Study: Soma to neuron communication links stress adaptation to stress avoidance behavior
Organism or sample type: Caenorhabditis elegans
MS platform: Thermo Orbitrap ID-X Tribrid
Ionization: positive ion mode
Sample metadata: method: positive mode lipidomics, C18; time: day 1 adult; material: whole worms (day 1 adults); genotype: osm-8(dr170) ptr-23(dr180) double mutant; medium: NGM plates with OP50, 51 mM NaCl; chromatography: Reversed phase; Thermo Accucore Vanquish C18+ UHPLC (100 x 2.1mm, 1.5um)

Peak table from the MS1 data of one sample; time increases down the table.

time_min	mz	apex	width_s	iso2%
19.99	883.678	2.2e5	9	-
19.99	710.702	2.1e5	6	-
19.99	819.646	1.8e5	11	-
19.99	908.757	1.7e5	15	-
20.02	664.660	1.3e6	9	-
20.02	734.738	1.1e6	9	-
20.02	834.755	7.9e5	17	-
20.02	692.692	6.1e5	9	-
20.02	769.631	5.5e5	8	-
20.02	647.634	4.9e5	9	-
20.02	794.713	3.9e5	8	-
20.02	864.765	2.3e5	21	-
20.02	1036.831	1.8e5	9	-
20.02	669.616	1.7e5	6	-
20.04	675.628	1.4e6	6	-
20.04	733.682	1.3e6	6	-
20.04	697.610	8.6e5	6	-
20.04	690.676	8.1e5	8	-
20.04	760.754	4.4e5	6	-
20.04	932.827	4.1e5	20	-
20.04	748.718	3.6e5	9	-
20.04	718.706	2.3e5	6	-
20.04	845.663	2.1e5	12	-
20.04	774.769	1.5e5	8	-
20.07	906.812	5.6e5	8	16
20.07	947.710	4.6e5	6	-
20.07	916.796	4.3e5	18	-
20.07	871.679	2.3e5	12	-
20.07	879.783	2.0e5	15	-
20.07	896.758	1.8e5	12	-
20.07	870.742	1.7e5	8	-
20.07	960.858	1.4e5	18	-
20.09	970.785	1.6e6	8	-
20.09	806.714	7.4e5	5	-
20.09	1024.830	6.6e5	9	-
20.09	782.635	5.1e5	6	-
20.09	1018.819	2.7e5	6	-
20.09	944.827	2.3e5	12	-
20.09	1111.936	2.0e5	11	-
20.09	833.663	2.0e5	12	-
20.09	899.789	1.9e5	17	-
20.09	982.819	1.8e5	11	-
20.09	1125.951	1.5e5	11	-
20.12	968.770	9.4e5	11	-
20.12	726.660	3.1e5	9	-
20.12	909.694	2.8e5	6	-
20.12	934.774	2.7e5	11	-
20.12	996.801	1.9e5	8	-
20.12	975.820	1.9e5	11	-
20.12	897.693	1.8e5	9	-
20.12	585.476	1.4e5	32	-
20.14	661.649	1.4e6	6	-
20.14	718.671	1.1e6	8	-
20.14	719.702	1.0e6	6	-
20.14	654.639	5.3e5	5	-
20.14	746.702	4.5e5	6	-
20.14	788.749	4.4e5	8	-
20.14	751.562	3.7e5	88	-
20.14	998.845	2.0e5	11	-
20.14	716.552	1.6e5	49	-
20.14	280.162	1.4e5	189	-
20.17	994.819	7.6e5	6	-
20.17	822.755	4.7e5	8	-
20.17	930.811	3.7e5	8	-
20.17	920.826	3.5e5	8	-
20.17	859.678	3.0e5	9	-
20.17	935.709	2.9e5	11	-
20.17	858.741	2.3e5	12	-
20.17	1081.924	2.2e5	9	-
20.17	923.709	2.2e5	11	-
20.17	1095.940	2.1e5	8	-
20.17	802.765	1.8e5	6	-
20.17	948.857	1.4e5	37	-
20.19	788.785	1.2e6	5	-
20.19	732.723	1.0e6	5	-
20.19	832.720	6.4e5	8	-
20.19	904.796	5.3e5	21	-
20.19	891.783	3.0e5	15	-
20.19	948.790	2.5e5	18	-
20.19	988.832	2.0e5	12	-
20.19	970.819	1.9e5	6	-
20.19	284.295	1.8e5	73	-
20.19	958.842	1.4e5	9	-
20.22	1012.830	5.8e5	8	-
20.22	922.772	2.6e5	12	-
20.22	376.269	2.2e5	49	-
20.22	730.707	2.1e5	6	-
20.22	1099.934	1.8e5	8	-
20.22	1113.950	1.6e5	6	-
20.25	740.676	8.5e5	6	-
20.25	996.835	8.4e5	8	-
20.25	1020.835	2.3e5	9	-
20.25	886.697	2.1e5	12	-
20.27	972.801	8.6e5	9	-
20.27	821.663	4.4e5	9	-
20.27	928.796	2.2e5	15	-
20.27	371.316	2.1e5	41	-
20.27	400.269	1.9e5	52	-
20.27	362.254	1.6e5	90	-
20.27	356.243	1.4e5	58	-
